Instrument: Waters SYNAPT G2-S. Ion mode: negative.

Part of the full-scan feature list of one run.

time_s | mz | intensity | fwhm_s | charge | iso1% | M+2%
840 | 542.793 | 7.6e2 | 4 | - | - | -
840 | 176.861 | 7.3e2 | 4 | - | - | -
840 | 564.755 | 6.2e2 | 4 | - | - | -
840 | 422.813 | 5.1e2 | 8 | - | - | -
840 | 145.931 | 5.0e2 | 4 | - | - | -
840 | 132.926 | 4.5e2 | 12 | - | - | -
840 | 182.898 | 4.4e2 | 9 | - | - | -
840 | 644.703 | 4.3e2 | 5 | - | - | -
840 | 604.789 | 4.2e2 | 11 | - | - | -
840 | 524.770 | 3.9e2 | 4 | - | - | -
840 | 118.966 | 3.7e2 | 22 | - | - | -
840 | 167.918 | 3.1e2 | 24 | - | - | -
840 | 494.806 | 3.1e2 | 14 | - | - | -
840 | 622.758 | 2.7e2 | 7 | - | - | -
840 | 666.756 | 2.7e2 | 13 | - | - | -
841 | 252.840 | 9.3e2 | 7 | - | - | -
841 | 460.799 | 7.9e2 | 4 | - | - | -
841 | 474.833 | 7.8e2 | 4 | - | - | -
841 | 180.899 | 7.8e2 | 4 | - | - | -
841 | 280.836 | 7.6e2 | 4 | - | - | -
841 | 562.762 | 5.4e2 | 5 | - | - | -
841 | 540.779 | 5.3e2 | 6 | - | - | -
841 | 410.821 | 5.0e2 | 5 | - | - | -
841 | 472.792 | 4.5e2 | 4 | - | - | -
841 | 318.890 | 4.3e2 | 7 | - | - | -
841 | 290.934 | 4.1e2 | 7 | - | - | -
841 | 712.694 | 4.1e2 | 7 | - | - | -
841 | 151.923 | 3.7e2 | 36 | - | - | -
841 | 544.821 | 3.7e2 | 19 | - | - | -
841 | 692.722 | 3.3e2 | 9 | - | - | -
841 | 676.689 | 2.8e2 | 9 | - | - | -
842 | 456.859 | 8.5e2 | 16 | - | - | -
842 | 114.989 | 7.1e2 | 14 | - | - | -
842 | 294.886 | 5.9e2 | 16 | - | - | -
842 | 246.886 | 5.4e2 | 22 | - | - | -
842 | 518.827 | 5.2e2 | 7 | - | - | -
842 | 524.809 | 4.9e2 | 11 | - | - | -
842 | 226.965 | 4.3e2 | 12 | - | - | -
842 | 280.872 | 3.1e2 | 7 | - | - | -
842 | 398.825 | 3.1e2 | 6 | - | - | -
842 | 248.901 | 2.4e2 | 12 | - | - | -
843 | 522.807 | 9.2e2 | 8 | - | - | -
843 | 376.877 | 9.0e2 | 6 | - | - | -
843 | 164.927 | 9.0e2 | 9 | - | - | -
843 | 102.971 | 8.9e2 | 13 | - | - | -
843 | 354.896 | 8.2e2 | 10 | - | - | -
843 | 576.862 | 7.2e2 | 9 | - | - | -
843 | 178.949 | 6.9e2 | 13 | - | - | -
843 | 524.847 | 6.7e2 | 7 | - | - | -
843 | 278.914 | 5.6e2 | 8 | - | - | -
843 | 292.890 | 5.6e2 | 7 | - | - | -
843 | 658.778 | 5.6e2 | 3 | - | - | -
843 | 574.823 | 5.6e2 | 6 | - | - | -
843 | 654.804 | 5.5e2 | 4 | - | - | -
843 | 86.976 | 5.3e2 | 14 | - | - | -
843 | 352.858 | 5.2e2 | 12 | - | - | -
843 | 278.857 | 5.1e2 | 7 | - | - | -
843 | 560.759 | 5.0e2 | 22 | - | - | -
843 | 160.977 | 4.6e2 | 13 | - | - | -
843 | 414.831 | 4.1e2 | 14 | - | - | -
843 | 208.961 | 4.0e2 | 17 | - | - | -
843 | 642.812 | 3.6e2 | 7 | - | - | -
843 | 608.756 | 3.4e2 | 8 | - | - | -
844 | 224.938 | 9.0e2 | 18 | - | - | -
844 | 580.839 | 6.0e2 | 11 | - | - | -
844 | 664.795 | 4.4e2 | 10 | - | - | -
844 | 680.765 | 4.0e2 | 25 | - | - | -
844 | 660.717 | 3.2e2 | 48 | - | - | -
844 | 402.838 | 3.0e2 | 8 | - | - | -
844 | 279.857 | 2.2e2 | 18 | - | - | -
846 | 446.904 | 8.5e2 | 23 | - | - | -
846 | 292.925 | 5.9e2 | 21 | - | - | -
846 | 482.819 | 5.2e2 | 12 | - | - | -
846 | 178.933 | 3.9e2 | 8 | - | - | -
846 | 712.732 | 3.2e2 | 7 | - | - | -
846 | 620.754 | 3.2e2 | 9 | - | - | -
846 | 359.872 | 2.9e2 | 6 | - | - | -
847 | 596.808 | 8.0e2 | 10 | - | - | -
847 | 518.867 | 5.9e2 | 10 | - | - | -
847 | 582.778 | 4.4e2 | 16 | - | - | -
847 | 560.794 | 3.8e2 | 18 | - | - | -
847 | 206.898 | 3.1e2 | 20 | - | - | -
847 | 352.918 | 2.8e2 | 16 | - | - | -
847 | 356.835 | 2.3e2 | 11 | - | - | -
848 | 234.869 | 4.7e2 | 15 | - | - | -
848 | 161.908 | 2.5e2 | 12 | - | - | -
848 | 461.837 | 2.2e2 | 20 | - | - | -
848 | 266.871 | 1.9e2 | 7 | - | - | -
849 | 134.865 | 9.3e2 | 17 | - | - | -
849 | 514.892 | 6.5e2 | 18 | - | - | -
849 | 382.894 | 3.7e2 | 32 | - | - | -
849 | 342.872 | 3.5e2 | 16 | - | - | -
849 | 420.847 | 2.7e2 | 33 | - | - | -
849 | 702.749 | 2.7e2 | 23 | - | - | -
849 | 718.720 | 1.6e2 | 11 | - | - | -
850 | 514.791 | 3.5e2 | 32 | - | - | -
850 | 235.908 | 2.8e2 | 18 | - | - | -
851 | 360.913 | 6.7e2 | 14 | - | - | -
851 | 136.863 | 4.6e2 | 11 | - | - | -
851 | 314.908 | 3.9e2 | 8 | - | - | -
